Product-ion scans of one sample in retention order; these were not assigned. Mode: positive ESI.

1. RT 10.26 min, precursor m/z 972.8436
203.179 6; 269.227 5; 287.239 4; 293.226 3; 311.238 4; 339.290 3; 341.304 18; 385.272 3; 625.522 6; 627.534 100; 629.548 3; 649.522 13; 651.534 57; 671.504 22; 673.519 5; 955.775 25; 969.701 3

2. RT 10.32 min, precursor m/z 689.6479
135.117 2; 147.117 3; 161.133 3; 243.212 2; 369.353 75; 370.357 100; 672.583 2

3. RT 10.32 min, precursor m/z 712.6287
147.116 3; 161.135 5; 255.211 4; 259.242 2; 273.258 2; 367.339 29; 369.352 100; 695.578 5

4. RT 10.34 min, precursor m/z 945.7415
88.114 100; 89.117 10; 942.846 5; 945.732 72

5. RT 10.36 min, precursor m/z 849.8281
263.238 2; 313.275 2; 548.478 2; 549.490 17; 550.493 30; 551.505 32; 552.508 52; 575.505 62; 576.508 100; 577.521 17; 578.523 35; 603.536 2; 604.541 6; 832.750 5; 847.056 2

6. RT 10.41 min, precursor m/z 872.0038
244.217 21; 551.501 21; 573.506 55; 600.516 45; 601.499 22; 602.523 34; 784.595 26; 854.728 100; 854.786 27

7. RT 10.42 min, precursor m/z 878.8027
575.505 2; 576.500 2; 577.517 14; 578.523 28; 579.527 30; 580.530 6; 581.535 3; 601.520 1; 602.525 1; 603.527 9; 604.537 19; 605.542 20; 606.552 1; 607.551 1; 861.781 3; 878.807 100

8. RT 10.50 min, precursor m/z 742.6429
213.109 2; 369.358 7; 395.373 4; 396.390 4; 397.392 18; 469.345 7; 707.517 19; 742.651 100

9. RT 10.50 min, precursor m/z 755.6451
59.063 20; 88.110 3; 161.128 5; 369.356 7; 614.565 2; 738.523 2; 755.641 100

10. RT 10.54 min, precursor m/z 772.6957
55.055 1; 83.087 2; 100.113 25; 135.112 1; 184.070 3; 299.280 1; 342.320 1; 343.195 23; 343.227 2; 344.200 17; 369.352 4; 370.346 1; 370.359 5; 403.207 1; 772.699 100

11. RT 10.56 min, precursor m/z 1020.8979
88.110 3; 369.346 4; 603.549 12; 856.755 12; 856.788 6; 959.731 6; 960.711 6; 960.763 66; 960.800 15; 961.724 9; 1003.741 19; 1003.789 42; 1003.849 9; 1020.912 100

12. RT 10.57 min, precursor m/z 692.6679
147.117 3; 161.133 3; 162.136 2; 369.354 45; 370.357 100; 371.361 65; 675.599 3

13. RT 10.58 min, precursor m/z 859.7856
265.254 2; 414.193 1; 529.497 1; 559.502 2; 559.528 1; 560.506 1; 560.526 2; 561.526 7; 562.531 15; 563.543 3; 564.550 5; 575.510 5; 577.519 46; 579.533 4; 600.507 3; 600.540 1; 602.508 1; 603.537 26; 758.565 4; 841.742 1; 841.771 3; 842.769 8; 859.780 100

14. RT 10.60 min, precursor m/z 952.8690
203.179 5; 269.226 5; 287.239 6; 295.242 4; 313.254 11; 339.290 9; 341.305 6; 367.321 4; 577.520 16; 579.532 6; 603.534 17; 605.551 82; 607.564 6; 623.505 7; 625.520 29; 627.535 8; 629.551 12; 631.567 100; 633.585 11; 651.535 68; 653.553 77; 655.568 10; 679.571 22; 917.806 6; 935.807 98

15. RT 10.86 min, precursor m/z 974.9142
88.113 8; 100.115 1; 872.774 3; 873.781 12; 873.819 3; 889.765 2; 914.735 2; 974.906 100

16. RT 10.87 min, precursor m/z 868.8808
579.535 41; 580.538 95; 581.541 100

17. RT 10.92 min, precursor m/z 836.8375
535.512 3; 537.526 85; 549.491 4; 563.541 100; 565.556 18; 577.519 20; 591.573 9; 819.783 17

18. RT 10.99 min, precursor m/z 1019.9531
147.120 1; 161.132 1; 369.353 38; 673.603 1; 731.668 1; 737.696 4; 937.821 18; 1019.952 100

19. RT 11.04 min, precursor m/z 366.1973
88.113 47; 201.046 17; 223.106 3; 279.095 100; 324.198 2; 331.949 3; 366.199 22

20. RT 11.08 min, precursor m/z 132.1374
58.069 10; 72.084 3; 74.062 3; 86.098 89; 90.094 4; 100.115 5; 114.130 6; 115.137 5; 132.140 100

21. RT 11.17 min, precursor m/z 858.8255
263.241 1; 309.207 1; 369.359 5; 370.239 1; 370.352 4; 535.555 1; 557.535 2; 559.547 25; 559.594 2; 561.561 37; 563.568 4; 585.564 4; 587.570 1; 587.588 1; 675.511 1; 737.584 2; 738.580 9; 756.604 1; 763.500 1; 763.524 1; 775.534 1; 793.566 2; 798.495 1; 798.601 5; 798.662 1; 841.801 5; 856.147 1; 858.828 100

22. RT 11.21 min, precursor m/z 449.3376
59.064 100; 88.110 5; 88.117 10; 223.071 12; 369.318 5; 379.919 20

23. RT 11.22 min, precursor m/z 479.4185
88.114 100; 89.117 25

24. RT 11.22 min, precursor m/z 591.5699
71.092 1; 81.075 1; 85.104 1; 88.115 1; 89.063 1; 133.092 1; 200.228 1; 292.231 1; 309.045 3; 531.223 3; 556.304 3; 574.344 1; 574.380 2; 591.569 100

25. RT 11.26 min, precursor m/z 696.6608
161.131 2; 287.275 2; 327.227 3; 369.352 100; 397.378 6; 579.522 2; 581.543 27; 679.449 3; 696.664 21

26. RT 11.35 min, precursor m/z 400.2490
88.113 100; 102.127 4; 121.068 4; 235.953 3; 238.933 2; 271.152 14; 277.226 2; 338.970 3; 339.963 5; 382.292 2; 383.225 2; 383.281 18; 400.250 44

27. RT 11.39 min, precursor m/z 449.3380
59.063 37; 84.085 2; 88.113 6; 102.130 8; 237.088 3; 267.052 1; 343.028 7; 345.049 2; 362.199 4; 366.230 6; 367.157 2; 389.024 2; 389.072 3; 389.283 3; 431.191 3; 449.344 100

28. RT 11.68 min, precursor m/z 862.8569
184.072 1; 533.533 4; 535.554 3; 561.564 24; 563.507 5; 563.577 64; 575.503 2; 589.526 2; 589.594 31; 591.609 11; 743.629 2; 761.574 2; 780.561 8; 785.676 4; 827.722 1; 845.710 2; 845.734 1; 862.863 100

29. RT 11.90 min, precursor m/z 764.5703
102.129 10; 184.075 1; 575.502 1; 579.537 20; 623.497 1; 762.139 1; 764.575 100

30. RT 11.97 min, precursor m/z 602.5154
88.113 34; 89.061 1; 177.120 1; 212.118 4; 272.940 1; 416.267 2; 417.268 3; 525.217 3; 537.257 3; 542.243 1; 584.248 1; 602.507 100

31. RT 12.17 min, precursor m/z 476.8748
128.957 90; 356.932 100

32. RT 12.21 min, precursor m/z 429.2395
88.112 5; 89.116 1; 102.129 6; 103.132 2; 163.112 1; 165.090 6; 175.107 1; 271.156 1; 309.056 1; 341.022 2; 346.954 1; 368.986 2; 371.168 4; 383.338 2; 429.242 100

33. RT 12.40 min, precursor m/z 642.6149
341.306 27; 607.568 100; 625.578 3

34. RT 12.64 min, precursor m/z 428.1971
88.113 51; 100.115 4; 102.129 100; 238.981 4; 262.988 3; 264.949 5; 271.156 9; 282.963 3; 289.885 3; 298.959 3; 299.147 3; 323.900 3; 342.926 5; 343.126 4; 345.999 10; 367.936 5; 367.952 11; 428.198 57

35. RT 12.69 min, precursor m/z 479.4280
88.113 100; 89.116 24

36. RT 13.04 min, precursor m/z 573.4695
59.063 13; 88.114 3; 413.271 2; 415.260 3; 453.191 3; 513.228 1; 513.254 1; 538.490 2; 556.425 2; 573.469 100

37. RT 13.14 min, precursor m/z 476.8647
88.109 11; 88.117 17; 128.953 56; 296.928 21; 310.148 43; 330.907 67; 416.980 100; 424.179 50

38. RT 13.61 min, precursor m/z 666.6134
161.132 2; 184.073 3; 369.351 100; 631.538 7; 649.544 4; 666.621 60

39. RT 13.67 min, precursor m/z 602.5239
88.114 55; 212.119 14; 416.252 1; 417.256 3; 525.218 5; 537.257 3; 542.180 1; 542.256 7; 602.516 100

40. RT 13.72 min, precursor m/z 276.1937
57.076 3; 98.977 21; 113.951 5; 114.948 4; 128.954 17; 132.962 3; 136.075 5; 154.976 6; 155.978 17; 158.015 44; 161.098 10; 164.067 8; 174.966 5; 177.123 6; 178.124 4; 191.027 6; 215.967 3; 215.980 4; 216.058 8; 216.139 3; 218.156 5; 220.134 25; 233.191 5; 234.186 85; 241.113 5; 241.151 3; 259.160 10; 276.197 100

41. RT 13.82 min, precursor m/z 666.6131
147.115 2; 184.073 6; 243.214 2; 369.353 100; 631.533 6; 649.423 3; 649.562 6; 666.619 56

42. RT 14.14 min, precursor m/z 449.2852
59.063 84; 102.128 2; 350.345 2; 388.949 2; 388.981 3; 389.056 3; 449.289 100

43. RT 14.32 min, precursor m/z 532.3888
55.021 2; 89.006 2; 115.022 4; 143.016 24; 161.027 2; 277.214 3; 329.215 34; 347.222 3; 403.232 4; 515.356 11; 515.414 100; 532.386 48

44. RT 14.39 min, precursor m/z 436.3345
71.085 3; 84.084 5; 88.114 42; 102.128 18; 113.057 2; 149.023 76; 167.034 18; 221.007 6; 263.053 17; 271.977 24; 353.186 6; 353.220 6; 391.284 100; 401.224 7; 419.239 23; 419.317 16

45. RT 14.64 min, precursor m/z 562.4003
88.113 20; 102.128 1; 413.264 4; 414.278 1; 504.184 3; 545.371 1; 562.402 100

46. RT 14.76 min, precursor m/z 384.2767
73.032 6; 88.114 44; 89.115 5; 102.131 20; 121.110 5; 135.004 5; 193.088 23; 227.129 18; 238.931 8; 255.123 51; 282.927 9; 283.176 5; 288.936 12; 297.188 7; 297.235 21; 300.974 7; 311.188 10; 323.918 9; 324.004 13; 324.224 9; 324.233 6; 325.160 13; 340.022 7; 366.283 5; 367.198 10; 367.226 9; 367.272 27; 384.276 100

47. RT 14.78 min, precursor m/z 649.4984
88.114 20; 259.104 3; 552.491 4; 562.355 4; 562.404 100; 589.290 4; 589.359 2; 589.909 3; 647.420 3

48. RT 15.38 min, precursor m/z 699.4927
120.967 1; 309.132 1; 579.533 19; 601.516 24; 699.494 100

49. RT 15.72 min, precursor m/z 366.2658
88.113 47; 201.047 14; 223.107 2; 279.095 100; 366.264 15

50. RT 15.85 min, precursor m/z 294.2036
88.115 18; 102.129 20; 103.132 13; 113.952 34; 114.949 13; 130.979 11; 131.960 41; 132.959 11; 157.051 7; 161.098 62; 165.055 17; 173.975 12; 174.009 54; 174.034 9; 175.003 8; 175.111 10; 193.124 14; 203.109 31; 210.124 8; 211.111 8; 211.152 11; 221.118 100; 234.059 39; 234.135 8; 238.141 7; 252.174 17; 277.181 60; 277.219 8

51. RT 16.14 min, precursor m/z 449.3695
59.064 100; 102.130 3

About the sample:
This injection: run type: pooled QC
Project: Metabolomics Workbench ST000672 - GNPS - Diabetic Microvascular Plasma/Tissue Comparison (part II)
